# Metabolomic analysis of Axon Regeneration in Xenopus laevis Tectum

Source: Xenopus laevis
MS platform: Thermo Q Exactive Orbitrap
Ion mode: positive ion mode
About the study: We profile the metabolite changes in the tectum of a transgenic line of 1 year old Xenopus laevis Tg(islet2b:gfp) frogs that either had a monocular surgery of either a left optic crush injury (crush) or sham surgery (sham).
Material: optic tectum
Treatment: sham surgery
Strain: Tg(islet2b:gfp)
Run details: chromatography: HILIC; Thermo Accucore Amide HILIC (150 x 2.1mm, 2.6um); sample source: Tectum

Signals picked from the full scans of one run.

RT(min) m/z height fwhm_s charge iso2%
3.36 733.5883 1.1e5 7 - -
3.36 771.6061 1.0e5 18 - -
3.38 748.6096 6.2e5 25 - -
3.38 747.5708 3.3e5 27 1 -
3.38 620.3899 3.1e5 28 - -
3.38 744.5516 2.2e5 25 1 -
3.38 732.5167 2.0e5 6 - -
3.38 674.4367 1.6e5 35 - -
3.38 760.5460 1.6e5 22 1 -
3.38 89.8414 1.5e5 13 - -
3.38 742.5722 1.5e5 24 1 -
3.38 755.5384 1.2e5 22 - -
3.38 701.4556 1.2e5 31 - -
3.38 719.5389 9.0e4 27 - -
3.40 81.6169 1.2e5 25 - -
3.41 733.5864 1.1e5 9 - -
3.43 83.0619 8.7e5 9 - -
3.43 95.0242 6.2e5 174 - -
3.43 79.0295 2.0e5 162 - -
3.43 81.1697 1.1e5 6 - -
3.45 83.0563 2.6e5 10 - -
3.45 717.5598 2.5e5 25 - -
3.45 648.4212 2.2e5 25 1 -
3.45 81.6166 1.6e5 22 - -
3.45 634.4054 1.6e5 36 - -
3.45 678.4684 1.4e5 25 - -
3.45 177.0877 9.0e4 10 - -
3.47 788.6149 1.1e6 24 1 14
3.47 205.0787 7.2e5 5 - -
3.47 705.5232 4.5e5 21 - -
3.47 732.5853 3.1e5 21 - -
3.47 199.0005 2.1e5 7 - -
3.47 142.1222 1.3e5 42 - -
3.47 781.5180 1.2e5 31 - -
3.47 720.5521 1.1e5 22 - -
3.47 761.6217 1.0e5 17 - -
3.47 146.9798 9.1e4 8 - -
3.47 304.2471 8.7e4 46 - -
3.48 84.0578 7.9e5 74 - -
3.48 72.0813 4.8e5 143 - -
